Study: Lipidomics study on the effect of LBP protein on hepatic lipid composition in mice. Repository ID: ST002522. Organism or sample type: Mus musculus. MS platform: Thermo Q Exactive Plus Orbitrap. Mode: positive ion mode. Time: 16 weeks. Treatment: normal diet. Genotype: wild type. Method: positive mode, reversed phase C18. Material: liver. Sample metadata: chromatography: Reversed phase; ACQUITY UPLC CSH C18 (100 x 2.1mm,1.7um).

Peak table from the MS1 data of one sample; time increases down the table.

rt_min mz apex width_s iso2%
1.26 384.3104 1.7e5 9 -
1.26 256.2282 1.3e5 15 -
1.26 477.3624 9.4e4 8 -
1.26 268.2283 8.2e4 20 -
1.26 982.2816 8.2e4 24 -
1.26 1055.3041 8.0e4 21 -
1.28 381.2530 1.6e5 9 -
1.28 845.7029 1.3e5 36 -
1.28 308.1996 9.6e4 16 -
1.28 212.8432 9.5e4 15 -
1.30 290.2701 3.3e5 11 -
1.30 332.1997 2.0e5 12 -
1.30 228.2697 1.0e5 23 -
1.30 260.1504 7.3e4 27 -
1.30 530.4078 7.3e4 23 -
1.32 316.2860 1.5e5 23 -
1.32 437.3761 1.1e5 12 -
1.32 233.1911 7.6e4 20 -
1.35 294.2440 2.3e5 28 -
1.35 241.1808 9.4e4 47 -
1.35 414.3232 8.4e4 9 -
1.37 304.3011 1.2e5 9 -
1.37 697.2193 9.5e4 8 -
1.37 364.8971 8.8e4 20 -
1.39 361.2751 1.2e6 12 -
1.39 621.3069 1.2e6 12 -
1.39 570.2852 7.4e5 16 8
1.39 603.2963 4.1e5 11 -
1.39 638.3338 3.7e5 12 -
1.39 659.2629 3.5e5 11 -
1.39 272.2596 3.1e5 11 -
1.39 406.2732 1.7e5 16 -
1.39 317.2122 1.1e5 12 -
1.42 580.2827 6.9e5 11 -
1.42 244.2647 4.0e5 15 -
1.42 643.2892 2.4e5 12 -
1.42 304.2860 1.9e5 14 -
1.42 254.2489 1.3e5 21 -
1.42 681.2453 1.2e5 12 -
1.42 434.2376 1.0e5 7 -
1.42 584.2407 9.5e4 11 -
1.42 320.8710 9.4e4 23 -
1.42 608.2418 7.5e4 11 -
1.46 546.2852 1.1e6 18 6
1.46 290.2854 4.5e5 11 -
1.46 500.2796 2.9e5 12 -
1.46 440.3387 2.3e5 13 -
1.46 348.9233 9.7e4 33 -
1.46 564.3084 8.8e4 13 -
1.46 432.3857 7.9e4 8 -
1.48 556.2826 1.1e6 12 11
1.48 231.1237 1.2e5 51 -
1.48 492.3108 1.1e5 15 -
1.48 390.3596 9.8e4 9 -
1.48 530.2676 7.9e4 11 -
1.50 346.3329 4.1e5 12 -
1.53 302.3065 9.3e5 11 -
1.53 540.3087 2.9e5 13 -
1.53 674.2863 1.9e5 8 -
1.53 658.3131 1.5e5 11 -
1.53 576.4131 1.5e5 8 -
1.53 460.3652 8.4e4 27 -
1.55 356.2896 1.1e5 28 -
1.55 265.0242 1.1e5 42 -
1.55 905.8402 1.0e5 23 -
1.55 917.7031 9.3e4 22 -
1.55 307.2280 8.7e4 21 -
1.55 247.1702 8.0e4 20 -
1.57 296.2596 1.4e6 13 -
1.57 468.3108 9.6e5 11 -
1.57 279.1602 5.8e5 15 -
1.57 488.3607 5.0e5 8 -
1.57 318.2416 4.9e5 11 -
1.57 506.2668 4.1e5 9 -
1.57 532.3868 3.5e5 15 -
1.57 385.2751 3.0e5 11 -
1.57 341.3177 2.7e5 13 -
1.57 509.2898 2.5e5 11 -
1.57 317.1163 2.0e5 7 -
1.57 363.2911 1.9e5 13 -
1.57 465.2634 1.9e5 10 -
1.57 623.3212 1.5e5 12 -
1.57 301.1422 1.5e5 8 -
1.57 476.2791 1.3e5 13 -
1.57 472.3652 1.3e5 12 -
1.57 652.2957 1.1e5 7 -
1.57 285.1707 1.0e5 22 -
1.57 663.4577 9.9e4 15 -
1.59 548.2772 7.9e5 12 -
1.59 564.2513 5.1e5 10 -
1.59 444.3337 4.7e5 11 -
1.59 278.2490 4.6e5 12 -
1.59 650.2863 3.2e5 12 -
1.59 634.3131 3.2e5 11 -
1.59 544.2932 2.7e5 13 -
1.59 490.2926 2.0e5 8 -
1.59 421.2368 1.9e5 5 -
1.59 261.2224 1.9e5 29 -
1.59 586.2334 1.7e5 8 -
1.59 416.3387 1.6e5 15 -
1.59 205.0869 1.5e5 10 -
1.59 570.2598 1.4e5 15 -
1.59 516.3922 1.4e5 20 -
1.59 291.6480 1.2e5 12 -
1.59 1133.6589 1.0e5 9 -
1.59 601.5259 9.7e4 52 -
1.59 405.2627 9.6e4 12 -
1.59 851.7924 9.5e4 24 -
1.59 388.2548 9.4e4 12 -
1.59 372.3120 8.9e4 10 -
1.59 342.3108 8.8e4 18 -
1.59 216.1240 8.6e4 20 -
1.59 222.1497 8.5e4 32 -
1.59 202.1082 7.9e4 19 -
1.59 283.2837 7.6e4 13 -
1.62 400.3073 3.4e5 9 -
1.62 1109.6588 2.3e5 11 -
1.62 628.2945 2.2e5 16 -
1.62 1125.6322 1.6e5 8 -
1.62 308.0921 1.4e5 58 -
1.62 383.2806 1.4e5 15 -
1.62 898.7882 1.3e5 57 -
1.62 419.3176 1.2e5 13 -
1.62 252.2049 1.2e5 25 -
1.62 253.1444 1.0e5 36 -
1.62 1111.6712 1.0e5 9 -
1.62 251.1652 9.0e4 19 -
1.62 428.3389 8.7e4 11 -
1.62 370.2966 8.2e4 27 -
1.64 301.5447 2.4e5 7 -
1.64 1045.6295 1.5e5 9 -
1.64 642.2579 1.2e5 8 -
1.64 239.1652 1.1e5 56 -
1.64 255.1602 1.1e5 55 -
1.64 263.1652 1.1e5 22 -
1.64 201.1131 9.8e4 10 -
1.64 399.3277 9.4e4 43 -
1.64 225.1858 8.7e4 13 -
1.64 297.1708 8.6e4 36 -
1.64 368.3166 7.9e4 19 -
1.64 229.0122 7.7e4 20 -
1.64 560.4183 7.6e4 11 -
1.64 306.1555 7.4e4 13 -
1.66 760.5884 1.4e6 5 -
1.66 806.5724 1.3e6 8 -
1.66 782.5722 1.1e6 5 -
1.66 786.6040 6.4e5 4 -
1.66 784.5878 5.8e5 4 -
1.66 810.6026 3.8e5 8 -
1.66 1101.6331 1.7e5 8 -
1.66 398.3281 1.6e5 13 -
1.66 370.3329 1.6e5 19 -
1.66 901.8089 1.4e5 40 -
1.66 246.1822 1.3e5 20 -
1.66 408.2890 1.3e5 34 -
1.66 513.8449 1.3e5 15 -
1.66 446.4010 1.2e5 12 -
1.66 213.1494 1.0e5 26 -
1.66 283.2643 9.8e4 44 -
1.66 528.4286 9.3e4 8 -
1.66 613.5626 9.3e4 21 -
1.66 217.1960 9.3e4 46 -
1.66 246.1710 9.0e4 20 -
1.66 344.2441 9.0e4 56 -
1.66 228.1060 7.8e4 36 -
1.66 1129.3227 7.5e4 9 -
1.68 452.2789 1.1e6 11 -
1.68 555.2950 6.3e5 11 -
1.68 626.2860 3.2e5 12 -
1.68 1085.6599 3.2e5 9 52
1.68 337.2749 2.8e5 32 -
1.68 356.2805 2.3e5 11 -
1.68 562.2336 2.2e5 11 -
1.68 981.2838 1.5e5 31 -
1.68 672.2829 1.4e5 8 -
1.68 279.6480 1.2e5 14 -
1.68 303.2330 1.1e5 11 -
1.68 279.1966 1.0e5 48 -
1.68 221.1182 1.0e5 32 -
1.68 269.1392 8.0e4 43 -
1.68 235.1339 7.8e4 16 -
1.68 537.1688 7.5e4 43 -
1.71 448.3439 7.1e5 13 -
1.71 540.2517 5.4e5 12 -
1.71 1061.6592 5.3e5 9 -
1.71 610.3123 4.6e5 14 -
1.71 604.2954 3.8e5 12 -
1.71 546.2589 3.7e5 11 -
1.71 1077.6327 2.1e5 8 -
1.71 1021.6304 1.6e5 9 -
1.71 516.2503 1.6e5 8 -
1.71 239.1288 1.5e5 32 -
1.71 270.2438 1.3e5 42 -
1.71 271.1551 1.1e5 20 -
1.71 308.2960 1.1e5 16 -
1.71 263.2016 1.0e5 56 -
1.71 249.2224 9.5e4 50 -
1.71 678.3000 8.7e4 12 -
1.71 1056.3007 8.6e4 19 -
1.71 342.3008 7.7e4 19 -
